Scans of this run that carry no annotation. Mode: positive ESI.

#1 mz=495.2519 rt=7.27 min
mass: 101.063 177.083 231.139 261.114 283.172 307.092 328.275 383.111 384.138 385.153 439.193 440.147 440.194 441.211 442.200 479.407 493.340 495.256
rel. int.: 1 2 1 1 2 1 1 1 3 3 7 1 3 3 2 5 5 100

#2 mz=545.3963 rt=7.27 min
mass: 123.061 207.112 221.117 249.189 307.255 336.979 337.051 337.100 357.086 451.319 465.325 466.318 521.195 525.355 529.436 543.291 543.390 545.401
rel. int.: 2 4 3 2 3 3 5 14 2 3 3 3 2 3 2 3 3 100

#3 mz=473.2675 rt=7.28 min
mass: 113.022 139.006 145.085 169.084 231.011 259.084 261.068 261.106 287.073 315.143 317.153 343.130 361.134 371.200 372.212 413.379 455.335 471.336
rel. int.: 45 44 33 44 61 38 32 58 87 87 62 100 49 50 40 50 46 94

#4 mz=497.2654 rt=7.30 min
mass: 105.026 123.082 227.102 261.116 311.275 351.205 365.192 385.137 386.146 393.194 394.178 439.204 441.208 442.182 479.389 495.152 495.251 497.271
rel. int.: 3 3 3 10 3 3 8 4 3 7 3 3 15 4 10 5 35 100

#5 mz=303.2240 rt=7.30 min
mass: 145.084 209.136 284.268
rel. int.: 100 11 12

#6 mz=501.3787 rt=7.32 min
mass: 157.076 184.137 219.213 223.017 227.124 245.136 261.108 311.266 313.236 369.212 382.295 386.148 399.284 442.156 498.283 499.190 499.362 501.371
rel. int.: 4 4 4 8 8 11 15 6 4 5 5 5 6 5 5 4 4 100

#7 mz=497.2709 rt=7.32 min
mass: 127.075 217.157 223.067 239.103 261.093 261.111 339.283 385.155 439.205 441.151 450.373 479.395 479.419 481.346 482.417 495.261 495.348 497.273
rel. int.: 9 10 9 10 12 14 14 10 12 9 9 13 12 14 9 100 12 82

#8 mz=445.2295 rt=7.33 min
mass: 130.112 175.145 189.117 192.102 233.074 233.104 241.999 244.214 276.165 315.086 393.314 410.326 425.306 425.337 428.365 429.283 443.331 445.231
rel. int.: 12 9 9 9 27 8 8 10 9 10 9 9 8 11 10 8 37 100

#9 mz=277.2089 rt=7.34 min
mass: 93.047 121.097 277.207
rel. int.: 3 13 100

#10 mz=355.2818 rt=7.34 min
mass: 95.020 111.113 147.079 175.097 191.180 224.240 239.208 267.112 273.222 314.261 314.295 331.270 333.297 335.281 338.264 353.233 353.262 355.282
rel. int.: 16 21 22 17 21 15 14 14 18 15 32 15 24 14 16 23 18 100

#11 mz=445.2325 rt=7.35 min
mass: 97.088 129.097 133.107 179.055 197.085 197.124 209.190 231.191 233.080 304.173 333.073 371.211 389.167 426.336 427.297 443.212 443.330 445.229
rel. int.: 9 10 9 9 15 8 9 10 18 9 9 11 15 9 15 10 24 100

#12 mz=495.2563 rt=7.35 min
mass: 113.029 161.134 183.143 219.202 259.044 269.138 277.196 277.216 295.227 317.165 365.190 385.143 420.211 441.214 442.215 493.262 493.350 493.397
rel. int.: 33 44 36 33 36 57 44 28 89 53 42 59 33 100 30 63 69 42

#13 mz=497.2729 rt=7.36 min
mass: 163.152 184.181 203.180 227.123 245.142 247.167 261.106 277.221 311.218 311.262 365.193 385.156 441.206 476.333 495.226 495.252 495.329 497.270
rel. int.: 6 5 4 7 5 4 7 8 5 4 4 6 23 4 8 10 7 100

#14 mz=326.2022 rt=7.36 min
mass: 123.120 165.166 197.126 265.247 266.243 269.136 270.153 285.265 289.295 303.253 307.314 308.302 309.283 323.783 324.374 326.201
rel. int.: 11 13 7 5 7 16 7 4 10 9 5 10 13 5 6 100

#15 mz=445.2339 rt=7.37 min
mass: 165.126 179.070 179.173 183.117 187.015 191.169 218.165 235.184 386.357 391.145 409.346 426.331 427.332 429.342 442.377 443.274 443.342 445.237
rel. int.: 12 18 13 13 14 13 11 14 16 12 12 14 15 19 13 17 35 100

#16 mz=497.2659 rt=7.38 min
mass: 95.089 97.065 125.091 127.044 153.076 187.059 197.105 260.207 261.109 277.215 295.219 386.137 441.207 442.206 481.350 495.242 495.371 497.271
rel. int.: 8 8 9 8 9 9 8 9 12 23 22 9 9 9 8 18 11 100

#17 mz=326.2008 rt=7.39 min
mass: 125.042 125.058 139.116 189.166 196.086 223.147 265.260 266.140 269.134 269.226 284.276 305.043 307.241 307.282 309.185 309.271 324.294 326.202
rel. int.: 8 6 8 12 10 9 6 8 5 7 6 4 4 4 10 6 8 100

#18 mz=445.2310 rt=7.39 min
mass: 160.119 171.140 175.094 179.077 208.171 229.106 233.082 235.185 239.183 241.130 315.109 333.060 385.344 389.137 407.354 425.336 443.322 445.235
rel. int.: 18 19 22 23 21 21 42 17 21 18 18 19 24 19 25 21 72 100

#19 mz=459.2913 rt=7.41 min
mass: 105.039 105.066 149.053 153.008 171.033 199.021 200.024 217.036 218.039 219.031 255.092 273.094 274.091 329.155 330.170 385.224 457.280 457.355
rel. int.: 5 5 6 8 8 100 8 55 7 5 13 43 6 68 6 37 14 15

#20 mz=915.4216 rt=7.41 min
mass: 315.098 601.310 602.310 603.312
rel. int.: 11 100 29 5

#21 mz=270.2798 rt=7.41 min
mass: 88.041 88.060 97.089 102.090 235.172 251.225 255.732 270.282
rel. int.: 22 25 10 21 20 5 15 100

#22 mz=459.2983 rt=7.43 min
mass: 95.081 127.036 153.019 171.033 181.010 199.024 217.029 218.041 255.086 273.091 274.092 329.159 330.098 330.156 385.171 385.217 457.280 457.336
rel. int.: 5 6 8 10 6 100 28 6 6 30 11 32 4 7 8 26 5 6

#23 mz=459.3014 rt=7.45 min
mass: 127.038 169.015 197.004 199.023 200.017 204.151 216.998 217.038 253.074 255.079 271.073 273.043 273.099 281.137 327.131 329.164 385.224 457.346
rel. int.: 14 23 16 85 11 11 17 63 35 15 14 13 55 13 19 100 29 27

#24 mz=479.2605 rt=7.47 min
mass: 109.101 121.093 139.114 193.155 201.162 217.043 225.097 267.137 309.011 423.167 423.201 424.197 444.344 458.311 461.374 477.301 477.330 479.255
rel. int.: 4 5 4 5 5 5 6 5 5 7 9 9 4 5 5 6 5 100

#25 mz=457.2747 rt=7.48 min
mass: 109.109 150.985 169.014 170.017 197.021 199.026 205.125 253.067 255.140 281.126 282.221 309.068 309.152 327.086 327.145 439.350 441.348 455.343
rel. int.: 49 32 58 42 35 82 35 59 31 39 31 34 35 46 42 51 36 100

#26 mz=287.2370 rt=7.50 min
mass: 123.119 139.114 169.071 171.109 177.117 190.096 191.142 212.153 213.167 215.156 219.163 287.237
rel. int.: 11 14 7 11 13 10 12 11 3 12 15 100

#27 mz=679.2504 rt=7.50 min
mass: 101.098 337.037 337.105 338.092 365.069 365.137 366.133 675.455 676.456 677.480
rel. int.: 4 6 51 9 10 100 16 6 5 8

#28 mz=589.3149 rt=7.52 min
mass: 115.077 117.092 166.127 175.126 176.139 227.087 233.136 233.177 245.092 291.221 295.150 379.202 397.224 411.357 412.355 429.368 587.398 589.311
rel. int.: 7 17 6 7 7 6 6 9 8 8 11 9 9 7 9 10 22 100

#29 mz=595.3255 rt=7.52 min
mass: 159.126 162.981 180.963 180.990 230.982 237.046 293.119 346.230 349.167 367.105 409.127 412.344 465.177 466.138 466.188 521.219 521.255 593.338
rel. int.: 13 13 15 100 14 31 15 14 20 16 21 13 27 14 13 15 27 29

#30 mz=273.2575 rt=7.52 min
mass: 95.081 109.094 149.125 163.142 177.054 254.220 271.122 271.226 271.277
rel. int.: 13 43 62 100 41 39 35 17 25

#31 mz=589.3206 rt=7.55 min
mass: 113.062 116.080 117.094 175.110 175.132 233.171 237.158 265.121 291.236 292.209 309.206 321.186 379.190 523.384 586.427 587.273 587.327 587.404
rel. int.: 31 28 61 36 100 37 29 37 46 31 43 28 43 27 28 30 29 85

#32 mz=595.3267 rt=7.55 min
mass: 99.008 155.075 180.989 237.052 273.153 278.972 321.199 349.177 409.119 410.273 465.181 465.195 521.254 522.258 539.276 579.341 593.296 595.326
rel. int.: 28 40 100 52 20 23 25 39 29 23 36 28 65 31 30 32 25 85

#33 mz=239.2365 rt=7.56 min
mass: 81.070 84.067 95.081 96.090 97.107 99.081 105.030 109.106 110.102 111.119 123.119 137.128 139.150 157.117 163.071 164.073 199.098 211.159
rel. int.: 20 14 35 13 25 30 25 40 15 19 21 20 29 19 100 14 19 13

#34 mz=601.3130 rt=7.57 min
mass: 117.092 175.127 221.031 233.180 259.033 261.109 307.105 315.096 316.083 365.131 397.235 471.177 499.249 527.234 545.264 599.283 599.449 601.311
rel. int.: 7 6 5 8 9 11 5 39 5 13 7 8 5 6 10 6 5 100

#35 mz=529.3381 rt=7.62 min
mass: 177.057 178.058 179.073 195.062 223.063 251.050 252.050 325.128 326.125 381.135 381.192 382.161 382.191 425.249 455.259 456.267 527.344 529.336
rel. int.: 35 17 24 17 36 56 19 100 19 16 81 13 29 13 25 15 18 21

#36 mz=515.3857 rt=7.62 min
mass: 147.118 190.159 191.182 203.177 221.207 228.131 239.189 239.241 241.195 245.129 257.244 275.225 276.206 436.243 453.326 513.320 513.374 515.387
rel. int.: 4 4 5 4 4 4 5 15 4 5 5 4 4 4 7 6 5 100

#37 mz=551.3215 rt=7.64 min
mass: 101.059 241.126 325.194 338.110 349.125 349.195 377.188 385.251 421.147 449.259 495.232 495.265 528.316 549.326 549.372 549.417 549.471 551.323
rel. int.: 11 3 4 7 3 3 4 3 3 4 5 5 4 7 9 5 4 100

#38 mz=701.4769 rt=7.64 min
mass: 166.054 167.102 184.070 201.118 223.014 229.052 293.052 313.279 320.039 327.127 337.101 411.265 419.243 423.351 601.552 622.331 699.447 701.482
rel. int.: 8 6 9 8 7 9 14 8 11 7 6 7 8 8 7 7 12 100

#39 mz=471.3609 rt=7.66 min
mass: 139.071 161.111 163.152 205.195 215.158 247.130 267.087 293.238 313.044 331.161 337.126 357.250 411.290 453.332 454.345 469.342 469.390 471.366
rel. int.: 5 9 6 6 7 5 5 6 5 5 5 5 9 5 5 7 6 100

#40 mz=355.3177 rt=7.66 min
mass: 93.029 109.104 205.181 207.150 231.125 235.191 245.219 253.259 263.223 281.258 309.189 309.246 309.323 319.219 319.291 331.297 332.279 337.301
rel. int.: 18 32 26 30 29 24 25 18 41 46 41 29 28 19 62 100 32 48

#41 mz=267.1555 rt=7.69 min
mass: 121.106 167.105 191.099 224.116 247.224 248.860 249.112 249.136 251.184 265.092 265.249 267.156
rel. int.: 10 17 15 12 10 7 10 8 9 8 41 100

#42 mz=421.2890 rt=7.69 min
mass: 133.090 151.099 171.141 180.994 181.992 191.106 209.111 237.042 261.261 293.125 311.074 327.262 373.289 405.323 405.356 406.318 419.301 421.283
rel. int.: 7 9 9 7 8 7 11 7 10 14 10 10 7 10 7 9 9 100

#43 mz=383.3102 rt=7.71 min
mass: 97.074 109.063 113.100 127.079 169.123 171.084 178.163 183.073 215.188 234.173 234.234 235.131 257.191 338.352 339.357 341.186 353.429 368.344
rel. int.: 76 72 72 60 74 62 69 60 76 57 75 59 100 96 51 65 59 74

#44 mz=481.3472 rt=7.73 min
mass: 97.099 107.083 168.137 169.071 177.087 179.108 180.983 188.161 193.084 205.100 211.134 227.130 269.144 347.242 462.339 479.275 479.343 481.351
rel. int.: 4 6 4 6 5 4 5 5 5 5 4 4 4 4 4 5 8 100

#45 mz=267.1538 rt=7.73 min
mass: 93.074 151.149 169.127 178.167 209.116 223.186 247.236 249.152 251.177 265.136 265.255 267.156
rel. int.: 17 9 14 4 11 12 9 10 11 11 29 100

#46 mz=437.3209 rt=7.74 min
mass: 111.077 124.069 141.128 152.121 177.135 214.041 226.176 233.051 247.150 300.273 311.280 324.257 351.229 381.339 419.389 435.282 435.316 437.321
rel. int.: 6 6 5 5 5 5 6 5 6 6 5 8 7 7 7 17 10 100

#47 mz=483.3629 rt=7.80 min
mass: 75.936 105.053 119.087 143.071 154.083 165.079 182.139 189.092 189.106 203.149 225.116 463.366 466.361 481.240 481.271 481.327 481.358 483.368
rel. int.: 9 11 15 14 10 12 14 15 14 9 18 16 11 11 16 33 38 100

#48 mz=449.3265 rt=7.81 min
mass: 85.093 95.086 125.051 169.118 173.137 215.141 217.156 235.170 241.161 257.233 298.284 367.274 381.310 396.162 400.172 402.326 447.306 449.324
rel. int.: 4 5 7 5 4 5 7 4 5 5 4 7 4 4 6 5 11 100

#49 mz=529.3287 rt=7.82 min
mass: 223.059 241.060 245.136 251.053 251.131 252.056 269.062 297.121 325.127 326.131 339.270 339.289 343.145 381.197 382.196 455.263 509.347 509.385
rel. int.: 20 12 21 78 14 14 37 13 100 40 13 14 15 60 16 16 19 21

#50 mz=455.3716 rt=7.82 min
mass: 111.034 125.100 126.138 135.121 163.119 170.082 175.035 179.107 193.145 201.123 229.115 281.234 314.275 344.218 441.332 453.316 453.357 455.374
rel. int.: 27 29 24 41 23 24 28 23 30 22 22 23 23 25 25 31 31 100

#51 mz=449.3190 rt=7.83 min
mass: 151.075 169.125 173.073 191.140 233.220 240.181 262.142 297.168 303.266 320.270 325.207 428.376 429.368 447.182 447.250 447.300 447.355 449.322
rel. int.: 4 5 5 6 5 4 4 5 5 5 6 4 8 4 5 5 8 100

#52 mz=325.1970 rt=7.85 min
mass: 156.979 201.167 227.198 238.184 255.240 304.802 323.224 325.195
rel. int.: 4 3 3 3 3 4 2 100

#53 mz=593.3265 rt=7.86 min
mass: 102.058 115.073 129.093 146.106 241.138 302.215 305.138 309.294 432.365 433.422 481.201 537.227 537.266 538.230 590.420 591.292 591.402 593.326
rel. int.: 5 7 4 5 5 4 4 4 5 4 7 7 8 6 10 8 5 100

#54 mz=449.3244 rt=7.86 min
mass: 111.045 168.103 178.997 189.161 195.097 199.151 229.161 245.146 247.138 261.158 299.257 307.236 327.283 411.355 413.325 432.324 447.292 449.330
rel. int.: 29 22 22 26 37 22 31 37 42 28 23 24 33 19 26 35 34 100

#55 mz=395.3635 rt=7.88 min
mass: 93.056 97.083 119.082 136.107 137.135 145.098 149.089 175.146 178.109 179.173 213.163 215.184 226.132 255.221 259.250 284.324 393.327 395.368
rel. int.: 17 16 15 16 19 19 21 16 21 16 26 30 16 18 15 15 17 100

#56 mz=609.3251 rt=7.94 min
mass: 127.071 167.109 277.074 295.226 325.188 399.178 419.329 441.130 497.218 551.299 553.256 554.258 571.306 607.261 607.341 607.409 607.488 609.323
rel. int.: 6 6 6 8 6 7 7 7 11 7 17 7 6 9 54 8 6 100

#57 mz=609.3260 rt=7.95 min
mass: 93.067 99.030 148.119 183.105 203.078 223.131 275.151 279.222 293.188 295.191 405.191 441.062 493.358 497.106 505.205 553.260 607.336 609.320
rel. int.: 13 10 10 9 10 9 13 10 10 10 10 10 10 10 11 17 84 100

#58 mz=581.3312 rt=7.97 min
mass: 135.123 165.131 239.136 262.983 263.014 264.004 279.090 283.264 291.164 319.057 329.297 407.202 479.256 505.261 525.261 579.222 579.423 581.329
rel. int.: 17 14 13 27 15 13 17 14 13 26 12 13 38 16 15 12 16 100

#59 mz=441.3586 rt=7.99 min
mass: 93.073 135.079 171.069 181.160 181.192 237.196 249.191 253.155 273.253 279.109 279.212 361.307 383.312 383.349 413.373 425.319 439.318 441.353
rel. int.: 16 16 13 14 18 13 23 16 12 19 25 16 12 12 13 15 32 100

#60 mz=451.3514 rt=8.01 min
mass: 95.044 95.088 111.085 161.098 173.135 175.143 187.146 190.167 193.115 201.161 203.171 215.175 217.198 261.191 392.342 449.230 449.320 451.346
rel. int.: 14 26 20 14 19 15 33 21 17 60 19 19 15 26 18 14 39 100

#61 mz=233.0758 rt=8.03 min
mass: 176.117 202.067 233.079
rel. int.: 4 4 100

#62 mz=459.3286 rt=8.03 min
mass: 95.082 97.047 137.137 153.093 183.107 202.125 205.176 211.149 221.168 225.165 269.251 291.072 415.349 423.327 443.372 444.314 457.305 459.322
rel. int.: 5 4 4 4 5 3 3 4 3 3 4 3 4 3 5 3 11 100

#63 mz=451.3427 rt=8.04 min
mass: 111.112 121.068 121.097 163.073 177.155 187.093 200.149 201.157 201.175 212.127 231.207 255.226 271.173 336.273 339.313 391.344 448.391 449.325
rel. int.: 25 21 29 22 31 29 20 24 21 20 28 26 22 27 19 29 21 100

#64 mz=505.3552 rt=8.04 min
mass: 111.082 123.048 149.126 180.982 181.051 193.123 203.176 222.151 249.088 249.112 262.121 299.199 334.313 461.331 462.807 487.395 503.324 505.350
rel. int.: 13 7 6 6 6 10 6 5 6 8 8 8 12 8 13 6 10 100

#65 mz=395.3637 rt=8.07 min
mass: 95.090 105.072 107.085 121.100 133.097 148.109 159.117 175.146 197.131 213.151 247.241 253.208 255.212 299.268 347.225 378.343 393.351 395.367
rel. int.: 13 13 14 14 15 16 17 23 12 14 14 13 17 12 12 22 39 100

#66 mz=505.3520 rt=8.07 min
mass: 136.075 150.072 165.092 181.083 245.230 249.063 249.111 335.311 463.307 481.256 481.329 489.408 502.359 502.922 503.335 503.376 503.418 505.349
rel. int.: 3 5 4 3 3 4 3 3 3 3 4 3 3 3 3 5 3 100

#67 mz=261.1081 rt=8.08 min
mass: 165.112 261.108
rel. int.: 11 100

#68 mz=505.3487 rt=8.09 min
mass: 97.096 172.145 180.993 211.120 233.131 236.899 249.105 327.170 327.295 350.242 405.269 463.318 463.360 464.363 481.378 503.320 503.348 505.349
rel. int.: 3 3 2 3 2 3 3 2 2 2 2 4 8 2 3 4 4 100

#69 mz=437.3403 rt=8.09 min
mass: 111.115 111.138 135.076 143.045 147.112 179.066 215.116 218.161 257.188 289.214 298.111 419.343 419.376 421.338 435.244 435.272 435.343 435.396
rel. int.: 78 54 48 42 69 59 87 40 64 59 56 100 63 75 71 49 33 56

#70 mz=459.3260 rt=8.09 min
mass: 123.039 161.128 175.149 203.185 217.184 218.122 221.183 243.177 263.193 326.242 338.268 412.379 423.363 439.345 457.303 457.335 457.370 459.324
rel. int.: 23 18 17 18 19 22 17 21 17 19 19 27 18 47 23 37 49 100

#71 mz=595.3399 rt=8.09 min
mass: 99.045 127.146 157.102 233.057 243.125 244.105 269.156 275.133 311.294 327.205 437.302 479.344 539.284 540.296 580.229 593.322 593.428 595.341
rel. int.: 11 16 16 11 11 11 13 11 16 10 11 12 14 12 11 11 14 100

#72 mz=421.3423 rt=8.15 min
mass: 148.055 167.141 180.990 187.132 189.109 191.176 207.098 217.161 237.056 243.170 243.219 257.230 349.187 367.126 373.020 401.306 403.375 421.343
rel. int.: 16 22 62 28 14 25 18 16 21 18 17 31 14 15 16 14 18 100

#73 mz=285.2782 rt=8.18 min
mass: 125.095 149.059 153.166 179.170 251.205
rel. int.: 41 100 54 65 75

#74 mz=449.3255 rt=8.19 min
mass: 111.110 151.108 159.123 193.107 263.026 287.199 290.222 333.286 391.289 393.325 431.339 431.393 447.312 447.333 449.321
rel. int.: 11 9 9 9 9 8 9 12 11 7 8 7 13 17 100

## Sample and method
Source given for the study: environmental samples
Instrument: maXis
Treatment: cadaver decomposition
Setting: temperate forest facility
Method: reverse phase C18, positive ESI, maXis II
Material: soil swab near human cadaver
Dataset: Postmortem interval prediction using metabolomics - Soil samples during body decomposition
